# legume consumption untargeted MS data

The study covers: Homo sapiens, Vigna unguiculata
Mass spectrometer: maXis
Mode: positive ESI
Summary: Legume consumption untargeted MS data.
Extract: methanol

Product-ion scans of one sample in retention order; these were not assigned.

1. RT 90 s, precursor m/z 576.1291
105.0337 9
174.0227 42
175.0262 7
180.0665 10
192.0337 38
210.0456 13
218.0130 100
219.0169 11
228.0560 4
236.0241 65
237.0294 9
254.0348 34
255.0393 5
295.1021 3
309.0907 24
310.0956 5
327.1018 20
328.1054 5
340.0473 4
345.1127 6
353.0829 10
358.0630 4
371.0867 3
383.0825 12
397.0705 87
398.0742 10
415.0821 36
416.0860 7

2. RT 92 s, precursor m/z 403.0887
105.0342 45
106.0372 9
107.0419 3
123.0823 3
134.0626 7
174.0208 6
178.0171 4
178.0459 3
180.0412 4
198.0540 3
202.0494 3
223.0952 11
223.1411 4
224.0298 100
225.0333 3
225.0787 4
225.1077 5
242.0388 3
282.0731 4
295.1044 17
296.1075 3
300.0866 3
312.0822 3
313.0909 4
330.0934 4
339.0926 6
383.0826 5

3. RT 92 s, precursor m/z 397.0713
105.0347 11
118.0679 8
160.0060 5
174.0238 100
175.0254 11
192.0348 70
193.0442 4
210.0440 23
211.0938 6
218.0137 43
228.0536 6
236.0237 16
254.0347 16

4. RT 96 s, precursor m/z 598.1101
202.0490 6
224.0296 5
239.9975 27
258.0052 37
259.0052 6
276.0145 15
339.0908 11
375.0606 7
383.0830 6
419.0521 100
420.0600 12
428.0521 6
437.0596 10

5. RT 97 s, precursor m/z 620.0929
125.9927 4
269.9374 4
289.9442 5
290.9275 5
291.9401 4
309.9526 3
311.9499 3
329.9601 4
331.9551 12
333.9490 3
349.9656 3
351.9609 9
353.9568 4
373.9651 4
393.9722 21
395.9687 4
413.9768 12
415.9736 12
416.9622 3
455.9879 19
457.9836 7
475.9948 22
477.9900 38
478.9892 5
540.0059 100
541.0072 10
558.0169 31
559.0186 3

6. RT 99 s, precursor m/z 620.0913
125.9921 3
269.9390 5
274.9350 3
287.9489 4
289.9460 7
290.9288 5
309.9514 3
311.9490 3
331.9554 12
333.9514 3
351.9620 9
353.9559 4
373.9640 4
393.9716 21
395.9671 4
411.9824 3
413.9786 15
415.9722 15
416.9635 4
455.9882 20
457.9844 6
475.9941 21
477.9903 37
478.9873 4
540.0073 100
541.0088 10
558.0178 32
559.0210 3

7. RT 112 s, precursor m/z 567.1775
124.0086 4
130.0510 5
188.0396 7
192.0332 3
218.0526 4
242.0511 3
257.0619 3
259.0763 100
260.0762 11
270.0742 3
277.0863 37
278.0905 6
287.1003 16
288.1006 4
294.0583 3
303.0721 37
304.0771 8
305.0790 4
307.1490 3
309.0851 5
310.0822 5
323.1459 3
344.1283 9
345.1210 5
377.1175 4
479.1949 8
524.1900 4
567.1737 11

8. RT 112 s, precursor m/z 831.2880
259.0768 57
260.0769 6
265.1175 2
277.0872 27
278.0890 3
303.0643 8
307.0865 2
309.0838 14
312.0782 4
321.0781 2
327.1028 2
344.1291 34
345.1319 7
377.1201 3
395.1373 2
431.1205 2
435.1207 17
436.1231 3
462.1720 5
479.1968 19
480.1983 7
523.1826 19
524.1879 5
553.1869 3
567.1760 100
568.1798 29
569.1811 6
571.1707 2

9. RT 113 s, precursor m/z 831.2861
259.0772 42
260.0797 11
277.0868 26
278.0898 4
287.1027 2
303.0654 7
309.0842 14
312.0700 6
327.1010 4
344.1292 28
345.1313 8
362.1419 2
377.1161 7
395.1277 4
435.1213 18
436.1242 3
449.1335 2
461.1882 3
462.1724 8
463.1774 2
479.1985 17
480.2000 8
523.1856 19
524.1935 4
567.1752 100
568.1774 40
569.1807 6
571.1735 4

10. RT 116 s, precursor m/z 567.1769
97.9930 3
123.0532 2
124.0066 4
130.0506 3
142.0210 3
174.0241 3
188.0376 9
242.0517 4
259.0757 100
260.0782 18
265.1177 3
277.0877 36
278.0898 4
281.0748 3
287.1003 19
303.0737 36
304.0788 4
305.0776 3
307.0410 3
309.0853 3
312.0687 7
321.0778 4
327.1031 4
344.1285 13
345.1224 6
377.1230 3
479.1910 7
567.1785 9

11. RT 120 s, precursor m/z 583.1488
233.0427 9
234.0233 20
242.0785 6
270.0741 10
274.0385 29
275.0483 27
287.1012 100
288.1052 17
293.0624 10
301.0314 11
303.0651 9
307.0383 26
308.0395 7
309.0839 18
309.1343 6
310.0869 7
319.0366 14
321.1669 7
323.1525 15
323.1877 6
339.1815 7
558.0078 7

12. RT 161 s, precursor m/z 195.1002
93.0738 5
107.0499 57
123.0846 5
135.0448 100
136.0476 7

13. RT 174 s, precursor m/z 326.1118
80.9492 2
103.0409 2
110.0621 2
123.0494 2
123.0817 4
135.0805 2
151.0460 2
152.0330 3
152.0715 10
198.0556 2
202.0455 2
209.0763 2
219.0921 3
220.1005 3
236.0552 2
255.0689 8
257.0623 2
281.0879 2
283.0645 100
284.0660 15
285.0676 4
326.1120 7

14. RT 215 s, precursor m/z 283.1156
97.0653 5
107.0858 4
111.0460 5
111.0807 4
121.1004 5
123.0502 4
123.0783 4
137.0978 5
139.1125 6
144.0697 7
145.1040 4
147.0481 4
150.0807 4
167.0720 4
179.0383 5
181.0348 100
182.0388 11
223.0954 6
263.0767 6
281.0876 28

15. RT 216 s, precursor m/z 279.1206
144.0697 1
179.0377 100
180.0407 13
181.0356 19
182.0370 3
223.0915 1

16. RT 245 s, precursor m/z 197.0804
83.0515 4
97.0658 4
106.9915 5
107.0510 3
108.0520 3
111.0454 5
121.0296 26
122.0360 4
133.1045 4
136.0479 4
139.0072 4
139.0403 3
149.0234 100
150.0275 15
151.0757 4
156.9601 3

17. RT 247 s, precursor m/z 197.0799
65.0399 4
80.0268 1
93.0350 2
111.0452 1
121.0302 31
122.0333 4
149.0242 100
150.0273 13

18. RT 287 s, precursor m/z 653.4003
123.0421 14
123.0810 13
126.0568 17
137.0581 17
138.0559 61
144.0654 16
168.0661 64
177.0898 8
181.0842 12
186.0768 52
193.0838 14
197.0800 10
203.1064 8
204.0881 100
205.0911 20
209.0792 24
211.0927 8
222.0950 13
237.1124 11
239.0920 7
255.1199 8
257.0699 9
321.2617 8
329.1597 8
337.1639 8
341.1575 13
381.1873 7
414.3003 17

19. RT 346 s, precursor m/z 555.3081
85.0294 22
99.0452 10
123.0420 25
123.0821 12
130.0870 12
137.0591 14
157.0160 9
179.0686 10
179.1076 11
181.0862 13
183.0650 10
193.0845 15
195.0992 12
197.0804 11
203.1793 11
207.0995 11
209.0789 19
211.0959 9
235.1349 15
237.1125 22
267.1211 14
267.1615 9
293.1371 19
295.1532 15
309.1317 15
311.1512 10
333.2043 20
555.3085 100

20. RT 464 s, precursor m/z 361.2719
91.0558 9
95.0861 8
97.0640 18
99.0445 11
109.1007 9
111.0813 8
115.0743 10
119.0828 9
121.1035 11
123.0430 9
123.0845 16
123.1140 6
125.0913 6
135.1175 9
139.0766 7
145.0981 5
149.0227 6
155.1101 5
181.0870 6
189.0908 9
195.0987 6
197.0775 8
201.1293 6
209.0781 8
211.0971 7
255.1176 7
305.2063 7
361.2708 100

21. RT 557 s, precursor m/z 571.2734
123.0428 100
123.0812 33
137.0582 52
153.0551 20
177.0909 19
181.0844 56
183.0640 29
193.0856 25
195.1012 43
197.0795 52
207.1007 22
209.0805 58
211.0921 27
223.0945 19
237.1120 42
253.1103 23
255.1208 39
265.1065 22
283.1161 19
295.1161 21
295.1522 21
309.1310 20
309.1676 27
311.1494 38
313.1633 49
325.1605 28
329.1574 51
569.2938 25

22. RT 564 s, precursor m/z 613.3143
123.0425 100
123.0821 28
137.0576 65
139.0751 29
179.0690 30
181.0839 84
193.0820 36
195.1002 33
197.0791 49
209.0782 47
221.1158 32
223.0938 31
237.1109 62
253.1400 32
255.1213 60
267.1206 27
295.1138 30
295.1504 33
309.1324 52
311.1477 44
313.1618 29
323.1469 37
325.1618 31
329.1591 78
341.1578 53
355.0687 50
369.1883 37
611.3052 32

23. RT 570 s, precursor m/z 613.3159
97.0655 25
121.0633 26
123.0427 100
123.0821 44
137.0589 63
179.0692 28
181.0842 63
183.0631 25
193.0854 31
195.1002 41
197.0792 52
209.0779 45
211.0940 25
221.1142 30
223.0953 29
237.1100 39
253.1074 32
255.1206 47
293.1351 26
295.1196 27
295.1523 52
309.1299 25
309.1681 31
311.1484 39
313.1631 35
327.1433 29
329.1593 70
341.1591 56

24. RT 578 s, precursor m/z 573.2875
123.0417 100
123.0822 33
137.0582 64
153.0532 27
165.0525 26
169.0856 22
179.0677 23
181.0838 56
183.0630 30
195.1013 46
197.0793 68
209.0797 46
211.0925 22
223.0933 26
237.1085 51
255.1211 69
267.1211 31
269.1358 24
271.1195 24
295.1515 32
311.1448 42
313.1606 50
323.1493 21
325.1633 24
329.1580 94
571.3087 24
571.4701 56
573.2875 23

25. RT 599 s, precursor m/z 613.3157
97.0673 28
123.0423 100
123.0821 67
137.0590 54
177.0894 30
179.1060 40
181.0846 85
183.0632 34
193.0837 28
195.0999 66
197.0782 64
209.0809 40
223.0962 43
235.1306 31
237.1118 69
251.1263 38
255.1219 49
267.1197 38
295.1186 27
309.1322 39
309.1652 27
311.1467 50
313.1605 46
323.1459 40
325.1631 32
329.1591 87
341.1583 45
353.1562 30

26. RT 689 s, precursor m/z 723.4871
97.0653 3
123.0429 2
123.0810 4
137.0594 3
137.0971 2
197.0788 3
223.0976 2
237.1110 3
329.1578 2
363.1776 2
403.1929 2
415.1926 2
439.2035 17
440.2091 6
495.2670 82
496.2690 27
497.2765 3
551.3286 100
552.3344 31
553.3331 8
607.3903 81
608.3935 34
609.3986 9
663.4540 59
664.4581 27
665.4620 5
685.4355 18
686.4361 5

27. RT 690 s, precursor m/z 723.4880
95.0874 1
123.0422 2
123.0802 3
124.0888 2
137.0591 1
137.0975 1
197.0787 2
237.1128 1
255.1220 2
267.1230 1
383.1394 3
439.2028 21
440.2098 7
495.2669 100
496.2706 32
497.2718 6
551.3290 93
552.3319 39
553.3360 8
554.3494 1
607.3912 79
608.3948 34
609.3968 7
663.4532 55
664.4550 28
665.4626 6
685.4342 18
686.4398 6

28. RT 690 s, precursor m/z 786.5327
122.0986 3
123.0435 5
123.0817 4
124.0877 100
125.0890 7
195.1007 3
197.0788 5
209.0779 5
237.1108 4
251.1277 3
255.1236 4
329.1584 4
385.1825 3
387.1966 5
415.1997 3
427.2246 3
439.2010 6
495.2650 31
496.2711 8
551.3278 43
552.3302 18
553.3370 4
607.3922 42
608.3958 17
609.3955 5
663.4536 36
664.4561 13
665.4583 4

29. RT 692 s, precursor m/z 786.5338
109.0659 4
122.0991 6
123.0429 9
123.0812 10
124.0879 100
125.0899 7
137.0577 4
181.0844 6
195.1022 6
209.0802 4
237.1089 5
253.1034 5
255.1204 5
329.1541 5
385.1768 4
387.1991 7
439.2057 6
443.2292 4
495.2672 32
496.2708 11
551.3288 36
552.3293 20
607.3910 43
608.3953 17
609.3939 5
663.4541 35
664.4566 16
665.4548 4

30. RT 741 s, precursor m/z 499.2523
121.0632 24
123.0426 85
137.0576 56
163.0755 19
177.0898 18
179.0692 26
179.1031 20
181.0841 45
183.0623 51
195.1002 41
197.0788 50
207.0982 19
209.0805 47
223.0947 34
235.1313 38
237.1113 40
251.1269 35
253.1037 28
253.1405 20
255.1223 100
267.1235 23
293.1367 24
295.1508 46
307.1499 21
311.1454 20
325.1634 22
369.1906 18
497.2679 34

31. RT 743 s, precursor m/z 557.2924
121.0641 26
123.0426 100
137.0589 45
177.0891 30
179.0700 25
181.0845 80
183.0626 33
193.0836 35
195.0996 37
197.0804 67
207.0997 22
209.0788 47
235.1305 29
237.1105 56
251.1269 31
253.1035 32
255.1204 53
265.1072 26
267.1234 25
283.1169 25
295.1183 21
295.1537 31
297.1288 22
311.1472 31
313.1615 47
329.1579 36
555.2785 21
557.2910 31

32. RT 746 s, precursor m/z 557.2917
123.0422 100
137.0600 27
177.0903 20
179.0687 37
181.0837 68
183.0645 30
193.0850 29
195.0980 58
197.0792 39
209.0801 40
211.0937 30
223.0925 39
235.1317 21
237.1112 32
251.1255 28
253.1075 23
255.1206 50
267.1199 25
283.1175 19
293.1375 21
295.1533 37
297.1300 25
311.1489 35
313.1655 37
325.1666 20
329.1622 18
555.2834 33
557.2905 32

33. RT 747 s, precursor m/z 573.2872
123.0432 76
137.0595 52
177.0896 17
179.0689 23
181.0846 60
183.0634 28
193.0877 22
195.0999 46
197.0790 65
209.0807 29
211.0950 28
223.0951 38
237.1118 38
251.1259 29
255.1216 53
267.1213 42
269.1371 17
271.1142 18
293.1373 20
295.1514 26
311.1488 24
325.1630 29
327.1434 19
329.1581 100
571.2966 21
571.4656 25
571.5005 20
573.2922 39

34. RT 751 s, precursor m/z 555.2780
123.0425 100
137.0586 50
163.0723 25
165.0531 24
179.0685 28
179.1049 22
181.0843 61
183.0610 23
193.0864 21
195.0995 50
197.0803 34
209.0800 52
223.0954 24
235.1321 29
237.1096 39
251.0909 25
251.1241 44
253.1066 23
255.1230 24
267.1223 30
283.1173 22
295.1532 50
297.1374 23
309.1324 23
311.1485 43
313.1642 31
553.2986 31
555.2766 31

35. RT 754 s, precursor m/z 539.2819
123.0423 100
137.0584 40
177.0891 32
179.0695 28
179.1072 22
181.0845 54
193.0837 34
195.1001 31
197.0792 33
205.0842 25
209.0799 47
221.1143 23
223.0925 28
235.1302 42
237.1108 55
251.1255 28
255.1218 31
277.1436 23
279.1216 26
293.1370 33
293.1737 26
295.1154 31
295.1551 52
353.1938 21
407.2065 21
537.2612 20
537.3055 22
539.2831 31

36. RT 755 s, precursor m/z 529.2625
123.0427 100
137.0573 29
165.0550 19
177.0895 22
179.0701 17
179.1039 29
181.0842 61
183.0651 33
193.0836 33
195.0997 29
197.0790 65
209.0788 65
223.0945 37
237.1104 30
251.1255 31
253.1429 23
255.1213 24
267.1213 36
268.1237 18
269.1411 16
279.1242 16
281.1373 20
283.1165 30
297.1356 17
323.1460 22
329.1589 27
527.2806 28
529.2672 21

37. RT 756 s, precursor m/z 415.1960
121.0623 10
123.0417 58
123.0835 9
124.0882 11
125.0229 15
164.0816 9
179.0671 19
181.0848 36
183.0641 33
193.0826 11
195.0980 19
197.0807 18
207.0982 15
209.0787 100
211.0972 12
223.0951 24
237.1130 10
251.0836 13
255.1211 64
267.1204 16
281.1347 10
283.1182 14
329.1574 9
341.1641 11
357.2119 8
361.2360 9
413.2945 9
415.1946 27

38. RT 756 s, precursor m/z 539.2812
123.0424 100
137.0569 29
163.0730 22
177.0889 26
179.0682 38
181.0857 49
193.0845 45
195.0993 43
197.0777 49
209.0801 32
223.0993 41
235.1310 36
237.1100 66
251.1259 26
255.1219 37
267.1213 32
279.1216 47
281.0979 28
281.1355 22
282.2804 33
293.1349 38
293.1717 32
295.1157 38
295.1533 56
307.1544 21
311.1490 22
537.2886 33
539.2844 33

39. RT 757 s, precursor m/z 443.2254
123.0421 100
137.0578 37
138.0659 14
165.0531 30
177.0879 48
179.0695 15
181.0842 47
183.0632 55
193.0848 32
195.0984 21
197.0789 42
209.0785 50
223.0939 47
235.1012 14
235.1313 20
237.1111 53
237.1455 26
251.1271 22
253.1042 15
255.1214 76
267.1213 15
295.1509 21
311.1468 21
313.1637 14
369.1943 16
441.2084 16
441.2421 19
443.2274 43

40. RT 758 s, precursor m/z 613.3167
123.0426 83
137.0577 64
177.0899 29
181.0845 100
183.0628 26
193.0839 28
195.1005 54
197.0794 66
209.0794 53
211.0927 31
223.0938 34
237.1105 50
239.1262 26
251.1253 35
253.1030 31
255.1193 55
295.1522 39
309.1310 41
311.1471 46
313.1649 58
323.1484 49
325.1626 37
327.1388 26
329.1570 71
341.1583 39
611.3105 24
611.3326 27
613.3126 29

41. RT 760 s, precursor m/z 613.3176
123.0422 100
137.0581 50
179.0692 28
179.1053 31
181.0853 60
183.0655 30
193.0844 44
195.1000 45
197.0795 64
209.0798 35
223.0947 25
237.1104 49
251.1244 35
253.1081 32
255.1211 53
267.1188 26
295.1154 32
295.1523 45
307.1504 28
309.1340 43
311.1465 48
313.1641 41
323.1488 31
325.1608 28
327.1447 25
329.1589 92
341.1562 33
611.3064 23

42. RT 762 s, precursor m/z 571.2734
123.0419 100
125.0223 20
137.0577 54
177.0891 20
179.0701 21
181.0851 80
183.0638 29
193.0855 30
195.1005 42
197.0789 58
207.1029 19
209.0786 68
211.0959 21
223.0958 34
235.1301 28
237.1122 29
251.1286 22
253.1034 37
255.1223 56
267.1219 47
269.1363 27
271.1136 20
295.1535 31
311.1461 30
313.1636 43
323.1477 26
325.1623 26
329.1578 88

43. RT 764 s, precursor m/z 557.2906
123.0423 100
137.0572 45
165.0541 34
177.0899 22
179.0699 34
181.0837 78
183.0621 27
193.0847 30
195.1003 39
197.0791 43
209.0809 44
211.0943 20
223.0937 49
235.1319 30
237.1108 48
251.1272 31
253.1058 36
253.1413 23
255.1207 49
267.1194 25
269.1371 22
293.1758 21
295.1520 47
297.1312 20
313.1624 31
329.1583 38
555.2740 28
557.2977 38

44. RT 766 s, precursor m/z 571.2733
123.0424 100
137.0578 65
165.0533 24
179.0691 21
181.0836 72
183.0646 27
195.1004 31
197.0791 68
209.0790 71
211.0973 27
223.0969 34
235.1293 20
237.1092 34
251.1251 31
253.1403 22
255.1215 45
265.1041 20
267.1221 30
295.1167 21
295.1515 29
297.1299 19
309.1709 23
311.1452 31
313.1617 45
323.1474 22
325.1626 28
329.1575 97
569.2921 26

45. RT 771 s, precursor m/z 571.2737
121.0627 26
123.0427 100
137.0578 45
165.0545 17
181.0844 70
183.0633 26
191.0720 17
193.0844 25
195.1007 46
197.0810 66
209.0795 65
211.0941 25
223.0968 20
235.1289 27
237.1118 35
251.1248 28
253.1061 33
253.1424 28
255.1219 46
267.1240 27
269.1351 19
295.1526 26
311.1477 25
313.1627 43
323.1492 19
325.1607 35
329.1580 80
569.2963 27

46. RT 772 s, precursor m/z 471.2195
121.0650 25
123.0426 89
137.0580 31
138.0670 13
163.0762 20
179.0678 21
181.0854 53
183.0626 23
193.0834 30
197.0799 38
207.1024 15
209.0797 100
211.0953 20
221.1150 18
223.0941 35
235.1291 17
237.1102 33
251.1243 14
255.1217 51
265.1068 14
267.1223 64
281.1369 32
283.1185 19
311.1493 18
323.1484 18
341.1572 17
469.2402 30
471.2205 23

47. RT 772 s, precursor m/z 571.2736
123.0426 100
137.0570 44
138.0647 24
181.0844 76
183.0636 34
193.0855 30
195.0993 49
197.0792 62
209.0803 52
223.0953 42
237.1112 50
239.0911 28
239.1262 22
251.1255 30
253.1414 24
255.1201 62
267.1234 48
269.1370 28
283.1162 26
295.1523 25
307.1541 21
311.1453 33
313.1642 49
323.1473 27
325.1633 31
329.1594 84
569.2961 24
571.2753 23

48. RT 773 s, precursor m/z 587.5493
123.0430 15
137.0579 6
165.0534 5
179.0678 4
181.0835 11
183.0648 4
193.0848 7
195.0981 8
197.0799 13
209.0802 9
211.0948 9
223.0939 4
237.1122 6
253.1441 5
255.1214 14
267.1224 5
269.1371 5
283.1181 4
295.1519 5
309.1674 4
313.1620 7
323.1506 4
325.1650 5
329.1576 23
341.1570 6
585.3250 4
585.4825 5
587.5491 100

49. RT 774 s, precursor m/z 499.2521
121.0631 23
123.0427 89
137.0583 46
163.0743 20
177.0892 25
179.0701 34
179.1053 27
181.0848 100
183.0623 31
193.0842 20
195.1007 36
197.0802 38
209.0798 40
221.1142 20
223.0953 49
235.1308 29
237.1099 59
251.1267 24
253.1062 25
255.1229 51
267.1203 30
293.1367 21
295.1516 40
309.1682 26
313.1608 19
325.1616 19
497.2686 24
499.2521 31

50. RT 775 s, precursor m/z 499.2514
121.0641 29
123.0423 100
137.0585 41
177.0892 38
179.0717 20
179.1061 30
181.0844 89
183.0651 38
193.0846 28
195.1001 45
197.0800 47
207.1030 21
209.0785 56
223.0960 42
235.1324 27
237.1116 66
251.1262 27
253.1092 41
253.1414 21
255.1210 78
267.1223 24
283.1189 23
293.1382 23
293.1759 21
295.1516 37
309.1684 26
497.2676 22
499.2530 31

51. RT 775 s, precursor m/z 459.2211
123.0421 88
137.0590 62
138.0647 25
155.0691 13
165.0532 14
179.0684 17
179.1026 13
181.0832 58
183.0632 60
195.0976 22
197.0801 47
209.0786 15
211.0932 25
221.1150 18
223.0944 17
237.1112 29
253.1410 21
255.1225 100
267.1214 24
269.1367 38
271.1215 16
297.1283 13
313.1621 19
325.1664 15
403.2863 13
457.2376 27
457.3442 13
459.2191 13
